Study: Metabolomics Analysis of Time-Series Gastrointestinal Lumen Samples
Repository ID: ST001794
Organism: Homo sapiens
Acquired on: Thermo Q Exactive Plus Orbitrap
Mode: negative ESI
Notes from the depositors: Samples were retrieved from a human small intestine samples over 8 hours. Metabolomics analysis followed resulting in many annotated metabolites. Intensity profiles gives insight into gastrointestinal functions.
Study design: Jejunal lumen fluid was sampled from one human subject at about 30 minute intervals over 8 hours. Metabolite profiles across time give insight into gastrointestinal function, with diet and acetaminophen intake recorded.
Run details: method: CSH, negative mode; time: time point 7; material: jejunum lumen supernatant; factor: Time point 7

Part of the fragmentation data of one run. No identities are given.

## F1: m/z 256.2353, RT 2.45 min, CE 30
strong (>30%): 256.235
medium (5-30%): 184.042
weak (<5%): 201.194 198.938 173.955 155.945 133.926

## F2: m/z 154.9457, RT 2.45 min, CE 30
strong (>30%): 154.946
weak (<5%): 92.049 72.992

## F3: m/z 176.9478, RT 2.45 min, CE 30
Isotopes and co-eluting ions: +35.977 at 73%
strong (>30%): 156.941
medium (5-30%): 176.947 158.936 94.979

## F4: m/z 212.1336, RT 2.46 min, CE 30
strong (>30%): 148.111 146.096 141.000 92.049
medium (5-30%): 156.011 136.042

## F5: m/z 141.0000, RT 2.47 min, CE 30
strong (>30%): 115.555 114.225 108.226

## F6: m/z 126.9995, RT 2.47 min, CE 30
strong (>30%): 93.930 93.882

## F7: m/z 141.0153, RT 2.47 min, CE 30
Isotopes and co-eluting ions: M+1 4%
strong (>30%): 124.235 82.995

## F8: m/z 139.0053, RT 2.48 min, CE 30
strong (>30%): 96.959
medium (5-30%): 139.005 134.299 76.251
weak (<5%): 136.145 102.640 83.673

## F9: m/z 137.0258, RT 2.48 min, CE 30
strong (>30%): 94.979
medium (5-30%): 85.426 84.637 76.968

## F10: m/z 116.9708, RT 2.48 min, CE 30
strong (>30%): 99.924

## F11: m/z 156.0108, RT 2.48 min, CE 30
strong (>30%): 156.011 92.049
weak (<5%): 79.979 78.972

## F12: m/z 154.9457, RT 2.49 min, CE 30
strong (>30%): 154.946
weak (<5%): 72.991

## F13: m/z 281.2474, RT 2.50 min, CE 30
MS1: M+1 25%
strong (>30%): 281.247

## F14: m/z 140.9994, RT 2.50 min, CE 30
strong (>30%): 114.304 98.442 93.780 93.737 79.081

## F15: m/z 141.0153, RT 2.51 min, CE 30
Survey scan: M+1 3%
strong (>30%): 136.082 99.231 91.732 88.756

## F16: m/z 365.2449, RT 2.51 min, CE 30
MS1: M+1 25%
strong (>30%): 292.892 282.897
medium (5-30%): 93.599 90.121

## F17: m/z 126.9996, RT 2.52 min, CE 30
strong (>30%): 126.903

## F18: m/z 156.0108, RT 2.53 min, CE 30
strong (>30%): 156.011 92.049
weak (<5%): 79.979 78.972

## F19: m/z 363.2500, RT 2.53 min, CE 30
strong (>30%): 281.247
medium (5-30%): 363.250
weak (<5%): 280.905

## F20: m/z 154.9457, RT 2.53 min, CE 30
strong (>30%): 154.946
weak (<5%): 72.991

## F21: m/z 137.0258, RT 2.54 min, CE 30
strong (>30%): 94.979
medium (5-30%): 87.739 84.620 76.968

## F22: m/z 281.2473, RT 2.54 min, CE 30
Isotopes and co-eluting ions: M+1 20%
strong (>30%): 281.247
weak (<5%): 281.319 281.304 281.171

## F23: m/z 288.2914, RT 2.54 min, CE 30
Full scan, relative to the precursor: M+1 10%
strong (>30%): 288.291
medium (5-30%): 233.923
weak (<5%): 232.923 203.130

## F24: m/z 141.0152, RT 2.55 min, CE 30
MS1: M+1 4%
strong (>30%): 81.933 81.378 75.251 70.818

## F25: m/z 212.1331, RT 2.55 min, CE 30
strong (>30%): 148.111 146.096 141.000 92.049
medium (5-30%): 156.011 136.042

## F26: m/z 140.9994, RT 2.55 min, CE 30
strong (>30%): 128.215 124.978

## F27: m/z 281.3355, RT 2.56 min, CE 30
strong (>30%): 70.310

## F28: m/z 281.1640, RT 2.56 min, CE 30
strong (>30%): 281.247
weak (<5%): 281.338 281.323 281.176

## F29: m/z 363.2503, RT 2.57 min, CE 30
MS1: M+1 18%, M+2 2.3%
strong (>30%): 281.247
medium (5-30%): 363.250

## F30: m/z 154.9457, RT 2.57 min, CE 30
strong (>30%): 154.946

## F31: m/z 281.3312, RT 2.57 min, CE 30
strong (>30%): 70.310

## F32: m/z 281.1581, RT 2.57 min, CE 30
strong (>30%): 70.310

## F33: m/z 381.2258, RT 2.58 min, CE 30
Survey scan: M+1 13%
strong (>30%): 281.247 98.970
medium (5-30%): 283.254
weak (<5%): 304.196 282.249 281.281 217.003 78.964

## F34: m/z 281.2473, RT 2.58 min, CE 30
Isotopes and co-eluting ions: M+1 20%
strong (>30%): 281.247
weak (<5%): 70.310

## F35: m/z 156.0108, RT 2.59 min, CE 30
strong (>30%): 156.011 92.049
weak (<5%): 79.979 78.972

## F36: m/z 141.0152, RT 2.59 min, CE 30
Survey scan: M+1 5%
strong (>30%): 141.018 105.197 86.385 77.930 76.721

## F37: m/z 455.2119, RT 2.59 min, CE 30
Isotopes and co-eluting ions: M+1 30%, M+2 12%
strong (>30%): 172.956 154.946
medium (5-30%): 281.247
weak (<5%): 444.990

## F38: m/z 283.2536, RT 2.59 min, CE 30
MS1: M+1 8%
strong (>30%): 283.254

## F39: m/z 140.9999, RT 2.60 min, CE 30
strong (>30%): 123.862 116.018 79.918

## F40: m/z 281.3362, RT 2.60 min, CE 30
strong (>30%): 281.247
weak (<5%): 281.341 281.322 281.176

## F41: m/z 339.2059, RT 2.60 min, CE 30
strong (>30%): 281.248 163.111
medium (5-30%): 256.902 174.990
weak (<5%): 94.030 77.887

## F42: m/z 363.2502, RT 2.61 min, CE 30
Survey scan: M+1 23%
strong (>30%): 281.247
medium (5-30%): 363.250

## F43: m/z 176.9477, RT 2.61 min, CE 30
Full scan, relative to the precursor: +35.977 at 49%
strong (>30%): 156.941
medium (5-30%): 176.948 158.937 94.979

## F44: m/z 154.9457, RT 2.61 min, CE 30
strong (>30%): 154.946
weak (<5%): 149.846 126.870 105.031 72.991

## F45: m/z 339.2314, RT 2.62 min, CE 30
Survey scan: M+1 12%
strong (>30%): 339.234 163.111
medium (5-30%): 281.248 256.902
weak (<5%): 296.869

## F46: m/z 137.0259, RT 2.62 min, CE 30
strong (>30%): 94.979
medium (5-30%): 116.653 76.968

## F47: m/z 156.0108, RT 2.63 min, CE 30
strong (>30%): 156.011 92.049
weak (<5%): 79.979 78.972

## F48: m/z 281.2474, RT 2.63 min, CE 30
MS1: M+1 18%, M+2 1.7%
strong (>30%): 281.247
weak (<5%): 70.310

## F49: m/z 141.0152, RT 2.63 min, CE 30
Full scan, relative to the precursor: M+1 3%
strong (>30%): 136.625 110.533 91.683 81.095 72.781

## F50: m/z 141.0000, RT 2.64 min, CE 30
strong (>30%): 127.881 123.226 123.059 107.156 105.164

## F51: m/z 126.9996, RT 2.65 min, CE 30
strong (>30%): 104.841 100.576 88.220 73.127

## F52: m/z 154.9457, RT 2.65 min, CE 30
strong (>30%): 154.946
weak (<5%): 77.070 72.991

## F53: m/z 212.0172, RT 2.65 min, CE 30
strong (>30%): 148.111 146.096 141.000 92.049
medium (5-30%): 156.011 136.042 134.026

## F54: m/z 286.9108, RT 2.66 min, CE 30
strong (>30%): 232.923
medium (5-30%): 214.913
weak (<5%): 204.969

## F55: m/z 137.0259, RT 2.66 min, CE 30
strong (>30%): 94.979
medium (5-30%): 126.166 117.630 111.601 92.140 76.968

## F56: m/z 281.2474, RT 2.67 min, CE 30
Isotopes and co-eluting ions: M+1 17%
strong (>30%): 281.247
weak (<5%): 70.310

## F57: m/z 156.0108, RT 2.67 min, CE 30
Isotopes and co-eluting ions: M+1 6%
strong (>30%): 156.011 92.049
weak (<5%): 79.979 78.971

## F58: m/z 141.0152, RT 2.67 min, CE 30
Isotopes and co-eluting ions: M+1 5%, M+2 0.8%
strong (>30%): 141.019 129.105 127.201 93.200 87.856 71.924

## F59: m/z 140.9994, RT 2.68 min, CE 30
strong (>30%): 112.044 89.011 70.025

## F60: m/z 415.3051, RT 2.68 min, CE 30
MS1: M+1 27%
strong (>30%): 314.872 197.958
medium (5-30%): 378.865 362.134 332.884 304.209 88.931
